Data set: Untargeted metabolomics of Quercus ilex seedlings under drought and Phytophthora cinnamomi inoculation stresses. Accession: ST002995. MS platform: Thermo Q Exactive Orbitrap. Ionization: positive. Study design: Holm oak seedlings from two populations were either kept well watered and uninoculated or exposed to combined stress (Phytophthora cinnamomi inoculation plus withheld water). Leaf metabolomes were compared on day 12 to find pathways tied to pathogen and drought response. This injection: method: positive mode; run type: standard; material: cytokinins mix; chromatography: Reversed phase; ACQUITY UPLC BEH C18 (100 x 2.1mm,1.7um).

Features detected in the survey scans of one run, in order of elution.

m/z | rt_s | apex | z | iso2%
381.0838 | 571 | 1.1e6 | - | -
437.1150 | 571 | 1.1e6 | - | -
352.2480 | 571 | 9.2e5 | - | -
479.2610 | 571 | 8.5e5 | - | -
379.0832 | 571 | 8.3e5 | - | -
379.1598 | 571 | 7.7e5 | - | -
195.0653 | 571 | 5.7e5 | - | -
381.1206 | 571 | 3.7e5 | - | -
354.2265 | 571 | 3.5e5 | - | -
91.4481 | 571 | 3.4e5 | - | -
98.9611 | 571 | 3.3e5 | - | -
218.9940 | 571 | 2.8e5 | - | -
366.2275 | 571 | 2.5e5 | - | -
385.2920 | 571 | 2.4e5 | - | -
347.1964 | 571 | 2.2e5 | - | -
255.2318 | 571 | 2.0e5 | - | -
109.0639 | 571 | 1.8e5 | - | -
331.2088 | 571 | 1.7e5 | - | -
225.0908 | 572 | 6.5e5 | - | -
340.2113 | 572 | 3.5e5 | - | -
235.0097 | 572 | 2.0e5 | - | -
298.9151 | 572 | 1.7e5 | - | -
217.0320 | 572 | 1.6e5 | - | -
195.1741 | 573 | 3.7e5 | - | -
161.9856 | 573 | 2.1e5 | - | -
216.9224 | 573 | 1.7e5 | - | -
339.2500 | 574 | 5.9e5 | - | -
178.9839 | 574 | 2.1e5 | - | -
181.0005 | 574 | 2.1e5 | - | -
295.1668 | 575 | 1.2e6 | - | -
273.1845 | 575 | 7.1e5 | - | -
176.9826 | 575 | 2.4e5 | - | -
124.0392 | 575 | 1.8e5 | - | -
218.9561 | 575 | 1.8e5 | - | -
141.0500 | 575 | 1.7e5 | - | -
293.1722 | 576 | 6.9e5 | - | -
609.2817 | 576 | 5.0e5 | - | -
237.1820 | 576 | 2.0e5 | - | -
165.9846 | 576 | 1.7e5 | - | -
197.0106 | 576 | 1.4e5 | - | -
116.9817 | 577 | 8.0e5 | - | -
162.9069 | 577 | 4.1e5 | - | -
251.1978 | 577 | 3.1e5 | - | -
373.2058 | 577 | 2.1e5 | - | -
141.9832 | 577 | 1.7e5 | - | -
305.2084 | 577 | 1.6e5 | - | -
271.1515 | 577 | 1.6e5 | - | -
149.0071 | 578 | 8.6e5 | - | -
285.2421 | 578 | 6.3e5 | - | -
271.2263 | 578 | 3.1e5 | - | -
182.1021 | 578 | 1.7e5 | - | -
203.1835 | 578 | 1.6e5 | - | -
239.0886 | 578 | 1.5e5 | - | -
113.0959 | 578 | 5.1e5 | - | -
343.1308 | 578 | 3.3e5 | - | -
120.9590 | 578 | 2.2e5 | - | -
123.1166 | 578 | 1.8e5 | - | -
207.1742 | 578 | 1.8e5 | - | -
134.9804 | 578 | 1.8e5 | - | -
123.0915 | 578 | 1.4e5 | - | -
216.9557 | 579 | 2.1e5 | - | -
159.9671 | 579 | 1.7e5 | - | -
314.9311 | 580 | 2.4e5 | - | -
195.0990 | 581 | 2.1e5 | - | -
368.8921 | 581 | 1.7e5 | - | -
139.0634 | 581 | 1.7e5 | - | -
120.1017 | 581 | 1.4e5 | - | -
326.3780 | 582 | 1.2e6 | - | -
235.1666 | 582 | 1.2e6 | - | -
296.2583 | 582 | 1.0e6 | - | -
116.9817 | 582 | 8.9e5 | - | -
352.2818 | 582 | 7.9e5 | - | -
152.0081 | 582 | 3.7e5 | - | -
240.9254 | 582 | 1.6e5 | - | -
215.0999 | 582 | 1.5e5 | - | -
241.1044 | 582 | 1.6e5 | - | -
116.9822 | 583 | 8.6e5 | - | -
365.3524 | 583 | 5.0e5 | - | -
98.9611 | 583 | 3.0e5 | - | -
133.9726 | 583 | 2.2e5 | - | -
234.9579 | 583 | 1.9e5 | - | -
150.0180 | 583 | 1.8e5 | - | -
96.9625 | 583 | 1.7e5 | - | -
97.1011 | 583 | 1.6e5 | - | -
377.2659 | 584 | 1.0e6 | - | -
280.2633 | 584 | 6.8e5 | - | -
345.2397 | 584 | 4.7e5 | - | -
164.0012 | 584 | 2.8e5 | - | -
139.0737 | 584 | 1.7e5 | - | -
136.0042 | 584 | 1.4e5 | - | -
411.0933 | 585 | 9.9e5 | - | -
139.1116 | 585 | 7.7e5 | - | -
217.1433 | 585 | 3.5e5 | - | -
255.2317 | 585 | 3.2e5 | - | -
231.0474 | 585 | 2.4e5 | - | -
143.9505 | 585 | 2.4e5 | - | -
325.2350 | 585 | 2.0e5 | - | -
164.1280 | 585 | 1.6e5 | - | -
118.9672 | 585 | 1.6e5 | - | -
268.0824 | 586 | 7.6e5 | - | -
255.1929 | 586 | 3.8e5 | - | -
155.1064 | 586 | 2.4e5 | - | -
237.0741 | 586 | 1.8e5 | - | -
116.0705 | 586 | 1.6e5 | - | -
349.2345 | 586 | 3.0e5 | - | -
107.0701 | 586 | 2.3e5 | - | -
156.0418 | 587 | 2.3e5 | - | -
253.2137 | 587 | 1.8e5 | - | -
228.9782 | 587 | 1.5e5 | - | -
381.2611 | 587 | 1.5e5 | - | -
304.2480 | 588 | 1.0e6 | - | -
111.1167 | 588 | 9.9e5 | - | -
371.2399 | 588 | 6.5e5 | - | -
215.9478 | 588 | 1.8e5 | - | -
197.1145 | 588 | 1.8e5 | - | -
189.0432 | 589 | 2.9e5 | - | -
227.2002 | 589 | 2.6e5 | - | -
147.0844 | 589 | 2.1e5 | - | -
304.2995 | 589 | 1.9e5 | - | -
229.1409 | 589 | 1.6e5 | - | -
111.0804 | 589 | 1.5e5 | - | -
116.9901 | 590 | 8.2e5 | - | -
293.1742 | 590 | 7.5e5 | - | -
291.2293 | 590 | 3.8e5 | - | -
393.2606 | 590 | 3.1e5 | - | -
113.0595 | 590 | 2.4e5 | - | -
133.0396 | 590 | 2.1e5 | - | -
279.2294 | 590 | 3.8e5 | - | -
178.9839 | 590 | 1.6e5 | - | -
401.2869 | 591 | 1.2e6 | - | -
119.9815 | 591 | 3.2e5 | - | -
287.2215 | 592 | 1.0e6 | - | -
445.3130 | 592 | 8.2e5 | - | -
317.2083 | 592 | 8.2e5 | - | -
297.2035 | 592 | 6.4e5 | - | -
395.2763 | 592 | 6.0e5 | - | -
427.3028 | 592 | 2.7e5 | - | -
71.9880 | 592 | 2.0e5 | - | -
120.9590 | 592 | 1.8e5 | - | -
403.2322 | 593 | 9.1e5 | - | -
355.3679 | 593 | 8.8e5 | - | -
489.3392 | 593 | 5.3e5 | - | -
235.1691 | 593 | 2.2e5 | - | -
113.0707 | 593 | 1.4e5 | - | -
311.1261 | 594 | 1.0e6 | - | -
305.2083 | 594 | 3.8e5 | - | -
203.1833 | 594 | 1.9e5 | - | -
181.0003 | 594 | 1.9e5 | - | -
193.1311 | 594 | 1.6e5 | - | -
361.2344 | 594 | 6.2e5 | - | -
281.2460 | 594 | 2.8e5 | - | -
405.2607 | 595 | 9.9e5 | - | -
371.3263 | 595 | 9.6e5 | - | -
109.0630 | 595 | 1.9e5 | - | -
146.9739 | 595 | 1.8e5 | - | -
130.9651 | 596 | 7.4e5 | - | -
339.2502 | 596 | 3.5e5 | - | -
351.2502 | 596 | 3.3e5 | - | -
298.9151 | 596 | 2.4e5 | - | -
265.2136 | 596 | 2.1e5 | - | -
143.0688 | 596 | 1.9e5 | - | -
124.0756 | 596 | 1.5e5 | - | -
493.3129 | 597 | 7.6e5 | - | -
367.3679 | 597 | 6.9e5 | - | -
377.3023 | 597 | 5.6e5 | - | -
322.2715 | 597 | 5.0e5 | - | -
116.9480 | 597 | 1.8e5 | - | -
241.0679 | 597 | 1.5e5 | - | -
607.2450 | 598 | 1.0e6 | - | -
177.0910 | 598 | 2.3e5 | - | -
216.9556 | 598 | 1.8e5 | - | -
197.0419 | 598 | 1.6e5 | - | -
206.0447 | 598 | 1.7e5 | - | -
93.0545 | 599 | 1.2e6 | - | -
357.1466 | 599 | 4.9e5 | - | -
133.0292 | 599 | 2.1e5 | - | -
151.1115 | 599 | 1.6e5 | - | -
586.3159 | 600 | 6.4e5 | - | -
569.2893 | 600 | 5.5e5 | 1 | -
653.2416 | 600 | 3.8e5 | - | -
414.2692 | 600 | 2.7e5 | - | -
293.2447 | 600 | 2.3e5 | - | -
109.0283 | 600 | 1.8e5 | - | -
243.1063 | 600 | 1.8e5 | - | -
125.0960 | 601 | 1.9e5 | - | -
234.9579 | 601 | 1.8e5 | - | -
201.0369 | 601 | 1.6e5 | - | -
116.9817 | 602 | 9.2e5 | - | -
329.1718 | 602 | 6.3e5 | - | -
392.3130 | 602 | 3.0e5 | - | -
166.0643 | 602 | 2.0e5 | - | -
171.0262 | 602 | 1.6e5 | - | -
267.1928 | 602 | 3.9e5 | - | -
231.0474 | 602 | 2.2e5 | - | -
228.9782 | 602 | 1.9e5 | - | -
217.0320 | 602 | 1.7e5 | - | -
228.2320 | 603 | 5.6e5 | - | -
371.2764 | 603 | 3.3e5 | - | -
262.9158 | 603 | 2.2e5 | - | -
139.0389 | 603 | 1.5e5 | - | -
415.3027 | 604 | 3.1e5 | - | -
87.0820 | 604 | 2.0e5 | - | -
197.1145 | 604 | 1.9e5 | - | -
120.1017 | 604 | 1.8e5 | - | -
150.0179 | 604 | 1.8e5 | - | -
353.2659 | 605 | 1.2e6 | - | -
459.3291 | 605 | 2.1e5 | - | -
554.8543 | 605 | 1.6e5 | - | -
319.2241 | 606 | 6.2e5 | - | -
311.2189 | 606 | 3.3e5 | - | -
116.9928 | 606 | 2.2e5 | - | -
180.9998 | 606 | 1.9e5 | - | -
207.0989 | 606 | 1.7e5 | - | -
394.3288 | 606 | 1.4e6 | - | -
174.0816 | 606 | 2.0e5 | - | -
241.2160 | 606 | 1.9e5 | - | -
333.2761 | 607 | 9.5e5 | - | -
313.2735 | 607 | 6.0e5 | - | -
198.9850 | 607 | 2.3e5 | - | -
474.3479 | 607 | 1.9e5 | - | -
138.0912 | 607 | 1.9e5 | - | -
116.9480 | 607 | 1.8e5 | - | -
489.2639 | 607 | 1.6e5 | - | -
349.2345 | 608 | 2.6e5 | - | -
133.0395 | 608 | 2.2e5 | - | -
306.2483 | 608 | 2.1e5 | - | -
119.9819 | 609 | 3.4e5 | - | -
265.1773 | 609 | 1.5e5 | - | -
283.2241 | 610 | 5.5e5 | - | -
342.2692 | 610 | 2.1e5 | - | -
485.1122 | 610 | 5.8e5 | - | -
284.3308 | 610 | 5.0e5 | - | -
424.2713 | 610 | 3.4e5 | - | -
327.2504 | 610 | 3.4e5 | - | -
275.1978 | 610 | 3.0e5 | - | -
167.9878 | 610 | 2.4e5 | - | -
164.1279 | 610 | 1.9e5 | - | -
238.9071 | 610 | 1.8e5 | - | -
331.2242 | 611 | 7.6e5 | - | -
446.2845 | 611 | 2.9e5 | - | -
166.0642 | 611 | 2.1e5 | - | -
235.2054 | 612 | 8.9e5 | - | -
345.2377 | 612 | 3.9e5 | - | -
201.1179 | 612 | 2.0e5 | - | -
383.2037 | 612 | 2.0e5 | - | -
235.0098 | 612 | 1.9e5 | - | -
421.7935 | 612 | 1.8e5 | - | -
307.2605 | 613 | 7.4e5 | - | -
375.2504 | 613 | 5.9e5 | - | -
349.1809 | 613 | 5.7e5 | - | -
136.1120 | 613 | 2.1e5 | - | -
143.9505 | 613 | 1.9e5 | - | -
436.8792 | 613 | 1.9e5 | - | -
285.1672 | 613 | 1.7e5 | - | -
253.2135 | 614 | 5.9e5 | - | -
419.2762 | 614 | 4.3e5 | - | -
91.0530 | 614 | 3.0e5 | - | -
436.3447 | 614 | 2.7e5 | - | -
141.0499 | 614 | 2.5e5 | - | -
425.1088 | 614 | 2.4e5 | - | -
199.1690 | 614 | 1.9e5 | - | -
133.9726 | 614 | 1.9e5 | - | -
244.9101 | 614 | 1.5e5 | - | -
127.0477 | 614 | 2.7e5 | - | -
161.9856 | 614 | 2.1e5 | - | -
237.0740 | 614 | 2.0e5 | - | -
139.1117 | 614 | 1.9e5 | - | -
109.0627 | 614 | 1.9e5 | - | -
258.9267 | 614 | 1.7e5 | - | -
216.9557 | 614 | 1.6e5 | - | -
399.2715 | 615 | 2.8e5 | - | -
192.9794 | 615 | 2.2e5 | - | -
131.9952 | 615 | 2.2e5 | - | -
116.9816 | 616 | 1.0e6 | - | -
331.2087 | 616 | 2.9e5 | - | -
143.0677 | 616 | 2.5e5 | - | -
139.0728 | 616 | 2.4e5 | - | -
309.2764 | 616 | 2.3e5 | - | -
193.0832 | 616 | 2.3e5 | - | -
215.1001 | 616 | 2.2e5 | - | -
150.0179 | 616 | 2.1e5 | - | -
365.2658 | 617 | 1.2e6 | - | -
151.0962 | 617 | 5.4e5 | - | -
357.1467 | 617 | 5.4e5 | - | -
334.2712 | 617 | 3.9e5 | - | -
429.1976 | 617 | 2.7e5 | - | -
443.2974 | 617 | 2.5e5 | - | -
363.3100 | 618 | 7.5e5 | - | -
336.3105 | 618 | 7.3e5 | - | -
195.1226 | 618 | 4.5e5 | - | -
407.3363 | 618 | 5.2e5 | - | -
451.3624 | 618 | 4.3e5 | - | -
405.3335 | 618 | 4.0e5 | - | -
605.4231 | 619 | 1.1e6 | 1 | -
556.4415 | 619 | 1.1e6 | 1 | -
323.2190 | 619 | 1.0e6 | - | -
600.4668 | 619 | 6.6e5 | - | -
649.4491 | 619 | 5.7e5 | - | -
167.9826 | 619 | 2.5e5 | - | -
262.9158 | 619 | 2.1e5 | - | -
489.2642 | 619 | 2.1e5 | - | -
251.1251 | 619 | 1.7e5 | - | -
367.2453 | 620 | 6.7e5 | - | -
71.9880 | 620 | 1.9e5 | - | -
409.2664 | 621 | 9.0e5 | 2 | -
453.2925 | 621 | 6.9e5 | - | -
707.4908 | 621 | 5.9e5 | - | -
664.4683 | 621 | 3.3e5 | - | -
527.4343 | 621 | 2.3e5 | - | -
421.3520 | 621 | 2.0e5 | - | -
179.0702 | 622 | 1.4e6 | - | -
570.4571 | 622 | 7.2e5 | - | -
475.3057 | 622 | 5.9e5 | 2 | -
428.8017 | 622 | 5.6e5 | - | -
450.8146 | 622 | 5.0e5 | 2 | -
472.8276 | 622 | 3.8e5 | - | -
289.2736 | 622 | 3.1e5 | - | -
519.3316 | 622 | 3.1e5 | - | -
384.7753 | 622 | 2.5e5 | - | -
86.0963 | 622 | 2.0e5 | - | -
264.2295 | 622 | 6.1e5 | - | -
658.5093 | 622 | 5.7e5 | - | -
406.7886 | 622 | 4.9e5 | - | -
702.5361 | 622 | 4.3e5 | - | -
494.8410 | 622 | 3.6e5 | - | -
365.2401 | 622 | 3.4e5 | - | -
177.0909 | 622 | 2.5e5 | - | -
133.0396 | 622 | 2.4e5 | - | -
141.0909 | 622 | 2.4e5 | - | -
195.0990 | 622 | 2.2e5 | - | -
431.2792 | 623 | 9.7e5 | 2 | -
663.4648 | 623 | 9.4e5 | - | -
387.2531 | 623 | 7.7e5 | 2 | -
453.7941 | 623 | 4.8e5 | - | -
497.3188 | 623 | 4.3e5 | 2 | -
751.5171 | 623 | 3.4e5 | - | -
171.1377 | 623 | 2.7e5 | - | -
136.1120 | 623 | 2.2e5 | - | -
86.9556 | 623 | 1.9e5 | - | -
352.3208 | 624 | 9.2e5 | - | -
336.3258 | 624 | 9.2e5 | - | -
176.9224 | 624 | 7.4e5 | - | -
708.4947 | 624 | 2.6e5 | - | -
353.2086 | 625 | 1.0e6 | - | -
517.3709 | 626 | 1.1e6 | - | -
303.2293 | 626 | 3.2e5 | - | -
120.1017 | 626 | 1.9e5 | - | -
361.2345 | 626 | 6.8e5 | - | -
270.9101 | 626 | 2.3e5 | - | -
199.0575 | 626 | 2.3e5 | - | -
335.2213 | 627 | 1.0e6 | - | -
304.9324 | 627 | 3.1e5 | - | -
149.0182 | 628 | 1.1e6 | - | -
116.9901 | 628 | 9.7e5 | - | -
146.9120 | 628 | 2.7e5 | - | -
133.0395 | 628 | 2.6e5 | - | -
327.2293 | 629 | 7.0e5 | - | -
107.0701 | 629 | 5.9e5 | - | -
201.0368 | 629 | 2.2e5 | - | -
213.0731 | 629 | 2.0e5 | - | -
89.0595 | 630 | 2.8e5 | - | -
210.0066 | 630 | 2.7e5 | - | -
86.0963 | 630 | 2.1e5 | - | -
570.4569 | 630 | 1.3e6 | 1 | -
350.3260 | 630 | 1.3e6 | - | -
421.3519 | 630 | 9.2e5 | - | -
151.0962 | 630 | 8.1e5 | - | -
195.1225 | 630 | 7.8e5 | - | -
413.2868 | 630 | 7.5e5 | - | -
465.3780 | 630 | 7.3e5 | - | -
614.4831 | 630 | 6.7e5 | 1 | -
457.3130 | 630 | 5.4e5 | - | -
333.2996 | 630 | 4.6e5 | - | -
313.2734 | 630 | 4.3e5 | - | -
352.2544 | 630 | 4.2e5 | - | -
658.5094 | 630 | 4.1e5 | - | -
255.2317 | 630 | 3.4e5 | - | -
167.9878 | 630 | 2.7e5 | - | -
192.9793 | 630 | 2.6e5 | - | -
104.1068 | 630 | 1.9e5 | - | -
278.8928 | 630 | 1.8e5 | - | -
241.1045 | 630 | 1.8e5 | - | -
369.2608 | 631 | 8.7e5 | - | -
369.2974 | 631 | 3.0e5 | - | -
155.0008 | 631 | 2.8e5 | - | -
457.3497 | 631 | 2.5e5 | - | -
509.4040 | 632 | 3.6e5 | - | -
425.2865 | 632 | 3.5e5 | - | -
218.9940 | 632 | 3.1e5 | - | -
335.2918 | 632 | 2.8e5 | - | -
473.2457 | 633 | 1.3e6 | - | -
325.2348 | 633 | 1.3e6 | - | -
247.2417 | 633 | 1.0e6 | - | -
225.9995 | 633 | 2.8e5 | - | -
237.0740 | 633 | 2.5e5 | - | -
285.1670 | 633 | 2.3e5 | - | -
217.0318 | 634 | 2.4e5 | - | -
189.0432 | 634 | 2.3e5 | - | -
368.4247 | 634 | 1.3e6 | - | -
339.2503 | 634 | 1.3e6 | - | -
